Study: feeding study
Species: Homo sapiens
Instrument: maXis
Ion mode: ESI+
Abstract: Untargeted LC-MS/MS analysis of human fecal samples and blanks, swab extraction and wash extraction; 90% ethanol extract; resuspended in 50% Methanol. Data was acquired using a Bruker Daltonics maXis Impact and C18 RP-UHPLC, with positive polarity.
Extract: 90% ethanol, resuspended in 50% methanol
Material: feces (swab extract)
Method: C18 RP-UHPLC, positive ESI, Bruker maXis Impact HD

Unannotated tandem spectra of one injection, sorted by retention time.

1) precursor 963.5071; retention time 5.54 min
msms = {221.122: 16, 188.089: 16, 177.099: 57, 166.078: 26, 144.067: 22, 133.076: 100, 124.071: 25, 102.060: 20, 89.053: 56, 87.038: 16}

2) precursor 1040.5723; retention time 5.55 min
msms = {221.129: 18, 188.095: 16, 177.105: 56, 166.083: 28, 146.087: 14, 144.071: 23, 133.080: 100, 124.076: 15, 89.057: 55, 87.041: 16}

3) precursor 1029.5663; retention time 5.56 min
msms = {221.129: 15, 188.095: 15, 177.104: 54, 166.083: 18, 144.071: 19, 133.080: 100, 124.075: 18, 117.086: 12, 102.063: 13, 89.056: 49}

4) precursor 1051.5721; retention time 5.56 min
msms = {1051.558: 37, 210.107: 15, 188.095: 19, 177.105: 51, 166.083: 24, 146.088: 18, 144.071: 26, 133.081: 100, 124.076: 18, 89.056: 51}

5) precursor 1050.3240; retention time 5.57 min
msms = {221.128: 20, 188.095: 20, 177.105: 65, 166.082: 25, 144.071: 22, 133.080: 100, 124.075: 13, 102.063: 18, 89.057: 49, 87.041: 14}

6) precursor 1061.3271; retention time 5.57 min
msms = {221.128: 16, 188.095: 22, 177.105: 60, 166.083: 24, 146.087: 14, 144.070: 25, 133.080: 100, 124.075: 17, 102.063: 16, 89.056: 49}

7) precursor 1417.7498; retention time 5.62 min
msms = {865.546: 6, 847.533: 4, 767.578: 7, 749.567: 4, 376.291: 6, 375.287: 22, 359.284: 4, 358.281: 26, 357.277: 100, 339.268: 5}

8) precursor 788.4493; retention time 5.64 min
msms = {244.120: 8, 233.156: 8, 231.108: 12, 230.104: 100, 212.094: 11, 177.114: 8, 133.087: 18, 123.082: 9, 113.061: 44, 89.061: 8}

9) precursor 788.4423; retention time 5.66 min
msms = {233.155: 14, 231.109: 11, 230.102: 100, 212.092: 15, 177.113: 13, 166.089: 13, 133.086: 34, 123.081: 11, 113.060: 65, 89.060: 18}

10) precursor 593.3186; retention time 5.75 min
msms = {468.238: 9, 344.163: 12, 343.157: 16, 304.165: 10, 303.163: 53, 181.101: 13, 180.097: 100, 133.083: 20, 124.076: 13, 89.058: 13}

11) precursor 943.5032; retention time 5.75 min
msms = {599.378: 22, 442.365: 34, 441.362: 100, 424.355: 33, 423.352: 97, 405.342: 14, 217.190: 12, 203.175: 17, 147.062: 14, 141.015: 21}

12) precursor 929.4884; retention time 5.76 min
msms = {599.378: 21, 442.368: 41, 441.362: 100, 424.355: 35, 423.351: 95, 203.175: 19, 177.160: 13, 141.015: 21, 133.084: 22, 133.046: 16}

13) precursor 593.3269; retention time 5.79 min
msms = {469.249: 3, 468.245: 12, 344.169: 9, 343.162: 12, 304.170: 13, 303.167: 64, 181.104: 12, 180.100: 100, 133.085: 4, 124.075: 7}

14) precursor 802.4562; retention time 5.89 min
msms = {245.120: 15, 244.117: 100, 230.102: 21, 197.079: 8, 177.112: 26, 146.094: 10, 133.085: 25, 123.080: 18, 113.060: 50, 89.060: 17}

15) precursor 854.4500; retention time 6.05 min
msms = {854.452: 100, 852.434: 17, 851.443: 11, 477.232: 9, 241.106: 9, 193.081: 9, 123.042: 13, 113.059: 12, 102.068: 8, 97.066: 10}

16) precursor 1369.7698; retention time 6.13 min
msms = {718.585: 3, 717.585: 6, 700.578: 4, 699.569: 5, 361.303: 3, 360.298: 25, 359.295: 100, 342.288: 4, 341.284: 14, 323.273: 7}

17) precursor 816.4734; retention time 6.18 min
msms = {359.295: 19, 273.153: 19, 272.150: 100, 233.154: 15, 226.107: 14, 160.097: 10, 123.081: 12, 123.044: 6, 114.064: 7, 113.060: 76}

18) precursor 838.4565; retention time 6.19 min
msms = {838.457: 100, 835.448: 3, 694.373: 4, 272.151: 3, 197.077: 4, 181.085: 3, 133.089: 4, 123.044: 3, 113.060: 4, 97.064: 4}

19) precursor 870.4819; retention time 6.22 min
msms = {870.482: 100, 868.464: 10, 712.392: 3, 457.204: 2, 453.207: 2, 437.194: 5, 211.095: 2, 195.100: 2, 181.085: 2, 137.060: 2}

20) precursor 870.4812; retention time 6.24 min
msms = {870.482: 100, 868.468: 12, 712.387: 4, 437.192: 6, 267.121: 2, 209.079: 4, 197.076: 2, 181.081: 2, 123.081: 3, 123.043: 5}

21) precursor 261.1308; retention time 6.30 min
msms = {261.131: 100, 259.117: 20, 169.085: 8, 157.018: 12, 154.058: 7, 139.077: 7, 123.080: 14, 109.102: 10, 109.067: 9, 101.061: 6}

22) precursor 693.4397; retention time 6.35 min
msms = {693.440: 100, 622.424: 5, 621.419: 14, 255.120: 3, 223.095: 3, 209.079: 4, 181.085: 3, 123.080: 3, 123.043: 5, 89.061: 3}

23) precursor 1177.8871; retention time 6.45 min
msms = {786.597: 5, 785.593: 10, 376.294: 4, 375.290: 15, 373.275: 2, 359.286: 3, 358.283: 26, 357.280: 100, 339.269: 6}

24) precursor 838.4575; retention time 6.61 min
msms = {838.460: 100, 680.363: 5, 423.196: 3, 337.111: 3, 251.127: 3, 209.082: 4, 179.107: 3, 169.088: 3, 137.058: 4, 123.044: 5}

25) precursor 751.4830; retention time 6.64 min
msms = {751.483: 100, 680.469: 3, 679.459: 8, 437.210: 5, 337.105: 5, 211.094: 4, 209.079: 6, 197.079: 5, 195.102: 4, 123.043: 8}

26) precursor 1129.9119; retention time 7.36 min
msms = {361.305: 3, 360.302: 27, 359.298: 100, 342.291: 3, 341.288: 14, 323.278: 5, 263.203: 3, 249.188: 3, 195.140: 3, 149.134: 3}

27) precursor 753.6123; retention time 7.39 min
msms = {750.462: 13, 749.958: 14, 360.302: 29, 359.300: 100, 341.289: 18, 323.278: 14, 195.141: 12, 163.151: 11, 149.135: 11, 135.119: 10}

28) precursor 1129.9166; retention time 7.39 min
msms = {361.305: 4, 360.303: 26, 359.300: 100, 342.292: 5, 341.289: 17, 323.279: 5, 263.205: 3, 249.188: 3, 163.150: 3, 149.135: 3}

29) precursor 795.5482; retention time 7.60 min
msms = {795.549: 100, 197.078: 1, 133.088: 1, 123.042: 1}

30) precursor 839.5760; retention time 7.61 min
msms = {839.575: 100, 836.627: 1, 255.121: 1, 209.080: 1, 197.079: 1, 195.102: 1, 177.112: 1, 133.086: 1, 123.042: 1}

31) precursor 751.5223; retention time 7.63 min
msms = {751.522: 100, 133.087: 1}

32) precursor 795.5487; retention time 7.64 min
msms = {795.548: 100, 792.599: 1, 133.088: 1, 123.044: 1}

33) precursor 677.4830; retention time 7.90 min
msms = {677.483: 100, 642.405: 1, 341.160: 2, 255.123: 2, 223.095: 2, 209.081: 2, 197.079: 2, 181.086: 2, 137.056: 2, 123.043: 2}

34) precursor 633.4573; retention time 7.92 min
msms = {633.458: 100, 631.439: 2, 329.159: 2, 271.116: 2, 237.110: 2, 197.077: 2, 195.100: 3, 123.081: 2, 123.042: 2, 97.067: 2}

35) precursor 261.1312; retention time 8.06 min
msms = {261.131: 100, 259.116: 19, 159.118: 5, 157.017: 12, 139.080: 6, 137.097: 5, 123.082: 5, 121.102: 6, 109.063: 6, 97.064: 7}

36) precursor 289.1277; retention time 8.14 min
msms = {289.127: 100, 139.008: 11, 137.098: 7, 133.102: 6, 125.060: 6, 123.081: 11, 119.085: 7, 109.102: 10, 109.066: 8, 97.066: 13}

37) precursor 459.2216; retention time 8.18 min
msms = {457.351: 100, 209.078: 5, 197.079: 11, 193.086: 6, 181.084: 8, 179.070: 5, 137.058: 6, 123.080: 7, 123.042: 9, 95.087: 6}

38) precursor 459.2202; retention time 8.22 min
msms = {457.351: 100, 255.120: 13, 197.082: 10, 183.065: 10, 181.084: 10, 151.076: 7, 137.057: 13, 123.081: 17, 123.043: 24, 97.067: 8}

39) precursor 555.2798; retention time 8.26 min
msms = {311.149: 66, 309.132: 58, 295.153: 50, 237.111: 71, 223.098: 58, 209.081: 48, 195.099: 54, 181.086: 73, 123.081: 48, 123.042: 100}

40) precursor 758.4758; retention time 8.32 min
msms = {758.473: 100, 329.158: 10, 255.123: 16, 253.147: 10, 209.078: 11, 197.080: 14, 195.098: 13, 137.058: 13, 131.072: 11, 123.042: 28}

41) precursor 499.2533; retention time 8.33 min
msms = {497.280: 88, 251.129: 40, 237.111: 47, 209.081: 83, 197.078: 40, 183.063: 38, 181.085: 66, 137.057: 53, 123.083: 48, 123.043: 100}

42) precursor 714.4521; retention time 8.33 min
msms = {714.449: 100, 678.439: 9, 341.160: 7, 237.110: 8, 223.096: 7, 209.082: 10, 197.081: 9, 181.084: 9, 137.058: 10, 123.042: 11}

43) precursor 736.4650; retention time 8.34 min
msms = {736.461: 100, 267.122: 15, 255.124: 13, 237.111: 13, 209.081: 15, 197.080: 18, 195.099: 15, 181.085: 18, 131.071: 13, 123.043: 15}

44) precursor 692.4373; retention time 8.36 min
msms = {692.437: 100, 656.428: 10, 387.200: 8, 329.160: 10, 223.094: 8, 211.098: 12, 209.081: 8, 197.081: 9, 137.060: 8, 131.073: 10}

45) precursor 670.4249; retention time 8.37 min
msms = {670.423: 100, 341.158: 11, 237.111: 8, 223.095: 7, 209.078: 6, 197.082: 8, 137.060: 10, 131.072: 7, 123.080: 7, 123.043: 8}

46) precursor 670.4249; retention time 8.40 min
msms = {670.422: 100, 367.175: 17, 253.105: 18, 209.079: 32, 197.081: 20, 193.085: 18, 181.086: 26, 137.059: 21, 123.081: 18, 123.043: 36}

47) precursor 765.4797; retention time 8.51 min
msms = {765.476: 100, 729.473: 9, 385.179: 5, 329.157: 7, 237.108: 6, 223.092: 6, 209.077: 9, 197.078: 6, 137.056: 6, 123.040: 8}

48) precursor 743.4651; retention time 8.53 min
msms = {743.462: 100, 707.956: 7, 385.184: 8, 237.107: 8, 197.077: 7, 195.099: 8, 193.083: 9, 181.082: 7, 137.057: 13, 123.040: 11}

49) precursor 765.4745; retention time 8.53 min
msms = {765.473: 100, 255.119: 9, 251.124: 12, 238.073: 9, 237.108: 9, 209.078: 10, 195.097: 10, 181.083: 15, 131.069: 8, 123.041: 17}

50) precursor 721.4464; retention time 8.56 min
msms = {721.447: 100, 685.438: 7, 403.192: 9, 329.157: 6, 255.117: 9, 197.077: 7, 195.096: 6, 181.083: 6, 131.069: 6, 123.040: 12}

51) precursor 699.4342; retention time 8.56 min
msms = {699.434: 100, 381.182: 7, 295.147: 7, 223.094: 6, 209.077: 6, 197.077: 11, 181.082: 9, 157.122: 7, 137.057: 8, 123.041: 11}

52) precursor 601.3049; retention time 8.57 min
msms = {601.305: 100, 545.244: 14, 527.234: 23, 499.239: 14, 315.093: 38, 259.031: 17, 209.076: 15, 181.082: 10, 179.068: 17, 123.040: 11}

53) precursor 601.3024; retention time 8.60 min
msms = {601.303: 100, 545.241: 18, 527.233: 15, 499.234: 15, 315.092: 41, 259.031: 23, 209.076: 9, 197.075: 9, 179.066: 18, 123.040: 10}

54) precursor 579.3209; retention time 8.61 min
msms = {319.054: 13, 263.996: 11, 262.992: 100, 244.983: 19, 234.997: 32, 219.003: 9, 216.989: 17, 197.076: 9, 180.987: 45, 162.978: 12}

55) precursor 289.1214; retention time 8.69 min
msms = {289.120: 100, 287.103: 6, 169.083: 6, 137.094: 11, 127.073: 6, 123.077: 18, 111.078: 6, 109.099: 6, 109.064: 15, 95.085: 8}

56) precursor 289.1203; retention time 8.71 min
msms = {289.120: 100, 169.081: 6, 139.071: 6, 133.098: 6, 123.075: 12, 123.042: 8, 111.042: 6, 109.064: 12, 99.042: 12, 97.064: 7}

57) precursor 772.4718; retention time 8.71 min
msms = {772.471: 100, 736.462: 5, 267.115: 5, 237.103: 6, 211.091: 5, 209.074: 6, 195.095: 5, 137.054: 5, 131.067: 5, 123.039: 6}

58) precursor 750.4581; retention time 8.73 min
msms = {750.457: 100, 329.148: 7, 255.113: 8, 237.103: 7, 209.073: 5, 197.075: 7, 181.080: 5, 131.069: 5, 123.078: 5, 123.039: 11}

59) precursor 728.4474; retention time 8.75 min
msms = {728.444: 100, 385.180: 7, 209.073: 13, 197.074: 9, 195.095: 9, 181.080: 10, 157.119: 9, 137.055: 9, 131.069: 7, 123.038: 15}

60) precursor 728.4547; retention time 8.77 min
msms = {728.451: 100, 329.152: 9, 267.119: 9, 237.107: 9, 223.092: 8, 209.076: 9, 197.076: 9, 181.080: 9, 137.055: 14, 123.041: 12}

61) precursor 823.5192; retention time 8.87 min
msms = {823.519: 100, 369.187: 5, 197.077: 6, 195.099: 9, 181.082: 7, 179.105: 5, 157.122: 7, 137.059: 6, 131.071: 11, 123.042: 9}

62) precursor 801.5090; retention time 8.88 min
msms = {801.504: 100, 799.588: 9, 765.491: 6, 253.105: 7, 237.109: 9, 209.077: 7, 197.077: 9, 181.084: 7, 131.070: 9, 123.042: 11}

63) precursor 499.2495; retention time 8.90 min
msms = {497.272: 33, 295.152: 31, 255.120: 46, 237.109: 55, 209.078: 37, 195.099: 41, 181.083: 61, 137.057: 36, 123.079: 33, 123.041: 100}

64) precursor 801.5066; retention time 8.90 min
msms = {801.506: 100, 799.587: 11, 441.206: 7, 255.119: 8, 237.109: 9, 197.079: 7, 195.098: 7, 181.083: 12, 137.057: 7, 123.042: 14}

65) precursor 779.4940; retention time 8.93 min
msms = {779.491: 100, 341.159: 7, 255.118: 6, 237.107: 7, 197.079: 9, 195.100: 6, 193.084: 9, 181.082: 7, 137.057: 8, 123.042: 12}

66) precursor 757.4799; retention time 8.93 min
msms = {757.480: 100, 755.562: 8, 381.187: 6, 329.155: 5, 209.077: 6, 195.097: 5, 181.083: 6, 157.122: 6, 137.057: 9, 123.041: 13}

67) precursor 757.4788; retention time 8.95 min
msms = {757.479: 100, 755.564: 12, 381.189: 10, 255.122: 10, 209.079: 16, 197.077: 10, 195.099: 12, 181.083: 17, 137.056: 11, 123.042: 16}

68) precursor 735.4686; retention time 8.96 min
msms = {735.465: 100, 733.454: 6, 415.194: 7, 255.119: 9, 211.094: 7, 209.077: 6, 193.082: 6, 181.082: 7, 137.057: 10, 123.041: 8}

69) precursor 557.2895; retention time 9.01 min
msms = {311.143: 47, 283.110: 30, 255.119: 37, 237.109: 49, 223.093: 33, 197.080: 41, 193.083: 32, 181.084: 44, 137.057: 44, 123.042: 100}

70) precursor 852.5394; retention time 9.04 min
msms = {852.535: 100, 255.119: 8, 223.092: 7, 211.092: 5, 209.077: 9, 197.078: 9, 181.081: 6, 137.058: 8, 131.069: 8, 123.041: 9}

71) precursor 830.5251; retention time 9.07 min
msms = {830.521: 100, 443.223: 5, 311.144: 6, 211.092: 5, 209.078: 8, 197.077: 9, 195.097: 6, 137.058: 7, 131.070: 6, 123.041: 7}

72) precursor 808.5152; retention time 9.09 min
msms = {808.510: 100, 267.120: 5, 255.120: 5, 237.109: 6, 209.077: 5, 197.077: 8, 195.099: 6, 157.121: 8, 131.070: 5, 123.042: 8}

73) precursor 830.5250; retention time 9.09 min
msms = {830.525: 100, 255.116: 11, 237.110: 11, 209.077: 15, 197.079: 14, 195.099: 9, 181.083: 15, 157.122: 11, 137.057: 15, 123.042: 20}

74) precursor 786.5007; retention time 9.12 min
msms = {786.498: 100, 295.152: 7, 255.121: 8, 237.110: 7, 209.078: 9, 197.078: 13, 195.099: 10, 181.083: 13, 137.058: 8, 123.042: 11}

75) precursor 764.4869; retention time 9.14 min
msms = {764.483: 100, 403.192: 8, 399.197: 6, 387.195: 9, 381.185: 7, 329.157: 9, 255.121: 9, 209.078: 9, 181.081: 8, 123.040: 13}

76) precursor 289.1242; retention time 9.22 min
msms = {289.124: 100, 287.108: 8, 137.097: 8, 135.076: 7, 123.079: 12, 109.103: 7, 109.064: 10, 97.066: 11, 93.071: 10, 81.069: 7}

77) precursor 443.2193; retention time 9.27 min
msms = {443.219: 11, 441.367: 100, 311.143: 11, 295.149: 14, 255.116: 11, 237.106: 16, 197.077: 19, 181.082: 15, 123.078: 14, 123.041: 35}

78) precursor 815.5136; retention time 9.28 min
msms = {815.512: 100, 439.223: 7, 329.154: 7, 255.117: 7, 237.107: 7, 209.077: 12, 181.081: 11, 157.119: 8, 137.055: 8, 123.040: 15}

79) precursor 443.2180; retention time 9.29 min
msms = {443.215: 29, 441.367: 100, 255.117: 62, 251.123: 29, 237.105: 48, 197.078: 29, 195.096: 31, 183.060: 31, 123.079: 36, 123.040: 78}

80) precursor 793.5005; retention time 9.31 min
msms = {793.497: 100, 403.190: 11, 329.152: 7, 255.116: 10, 211.091: 7, 209.075: 13, 197.076: 14, 195.098: 10, 137.055: 8, 123.039: 17}

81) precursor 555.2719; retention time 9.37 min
msms = {552.629: 42, 311.143: 47, 295.148: 43, 255.118: 49, 237.107: 66, 193.080: 41, 181.081: 65, 137.056: 42, 123.080: 46, 123.040: 100}

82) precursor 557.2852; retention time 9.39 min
msms = {329.153: 49, 311.144: 47, 237.109: 65, 209.076: 50, 197.077: 66, 195.097: 69, 181.083: 72, 137.057: 58, 123.081: 61, 123.041: 100}

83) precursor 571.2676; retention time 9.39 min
msms = {329.153: 67, 313.157: 52, 267.117: 54, 209.075: 58, 197.076: 74, 195.097: 66, 193.083: 57, 181.082: 71, 137.055: 63, 123.041: 100}

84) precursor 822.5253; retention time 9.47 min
msms = {822.522: 100, 329.152: 7, 267.118: 8, 237.109: 7, 209.076: 8, 197.079: 12, 195.098: 7, 181.081: 13, 157.122: 9, 123.042: 11}

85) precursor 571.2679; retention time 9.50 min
msms = {569.287: 50, 329.154: 79, 325.159: 46, 237.108: 53, 209.076: 63, 195.097: 47, 193.080: 51, 181.082: 56, 137.056: 52, 123.040: 100}

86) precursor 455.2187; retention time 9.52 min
msms = {455.217: 24, 453.209: 28, 267.118: 53, 255.118: 30, 209.076: 87, 195.098: 31, 193.082: 44, 181.081: 33, 137.057: 31, 123.040: 100}

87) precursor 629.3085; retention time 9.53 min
msms = {329.152: 74, 323.143: 46, 255.119: 50, 237.107: 41, 209.077: 73, 197.077: 73, 195.097: 45, 181.082: 73, 137.055: 42, 123.041: 100}

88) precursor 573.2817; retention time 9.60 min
msms = {571.466: 43, 329.154: 62, 255.117: 56, 197.076: 72, 195.096: 52, 193.082: 32, 183.060: 38, 181.082: 61, 137.055: 45, 123.040: 100}

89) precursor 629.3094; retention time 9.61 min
msms = {341.156: 58, 329.154: 100, 325.156: 57, 323.141: 67, 313.164: 47, 255.118: 67, 237.107: 47, 197.078: 62, 195.097: 53, 123.041: 97}

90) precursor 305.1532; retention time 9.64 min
msms = {305.155: 100, 303.139: 15, 249.110: 5, 247.092: 5, 179.104: 5, 169.084: 6, 159.114: 3, 137.093: 7, 97.064: 6, 95.087: 4}

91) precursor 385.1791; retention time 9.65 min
msms = {255.117: 100, 197.076: 45, 195.098: 29, 183.062: 47, 181.083: 31, 139.071: 30, 137.056: 25, 123.116: 32, 123.079: 35, 123.041: 79}

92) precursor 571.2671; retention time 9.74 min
msms = {313.157: 49, 295.147: 46, 255.116: 65, 237.108: 64, 209.076: 57, 197.076: 49, 181.081: 83, 137.057: 57, 123.080: 55, 123.041: 100}

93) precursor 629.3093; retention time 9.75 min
msms = {341.153: 61, 329.154: 100, 311.146: 44, 237.109: 50, 209.076: 48, 197.076: 59, 195.098: 44, 181.082: 84, 137.056: 48, 123.041: 90}

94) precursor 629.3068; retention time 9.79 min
msms = {329.153: 100, 323.141: 44, 255.117: 58, 253.102: 37, 237.108: 41, 209.077: 82, 197.076: 53, 195.097: 44, 181.082: 51, 123.041: 73}

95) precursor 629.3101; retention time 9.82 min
msms = {329.154: 91, 313.161: 40, 311.143: 39, 255.118: 49, 237.107: 40, 197.077: 39, 195.098: 40, 137.057: 54, 123.080: 38, 123.041: 100}

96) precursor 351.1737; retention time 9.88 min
msms = {351.176: 55, 349.180: 100, 293.132: 60, 291.151: 20, 237.111: 23, 235.092: 34, 209.078: 19, 137.094: 22, 123.079: 35, 123.039: 24}

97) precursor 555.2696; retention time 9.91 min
msms = {552.629: 76, 309.127: 47, 295.146: 52, 295.112: 46, 237.107: 58, 209.077: 49, 195.098: 60, 181.082: 79, 137.055: 45, 123.041: 100}

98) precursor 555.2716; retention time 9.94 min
msms = {552.631: 100, 551.628: 42, 295.147: 51, 255.119: 41, 237.107: 58, 197.076: 47, 195.098: 57, 181.081: 55, 137.055: 44, 123.040: 94}

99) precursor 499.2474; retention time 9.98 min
msms = {255.117: 58, 237.108: 51, 223.091: 32, 197.077: 37, 195.098: 34, 181.082: 71, 179.068: 31, 137.057: 29, 123.081: 32, 123.041: 100}

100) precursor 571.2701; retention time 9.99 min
msms = {329.153: 71, 325.159: 55, 295.149: 55, 255.118: 52, 209.078: 61, 197.078: 54, 195.096: 61, 181.082: 98, 137.057: 59, 123.041: 100}
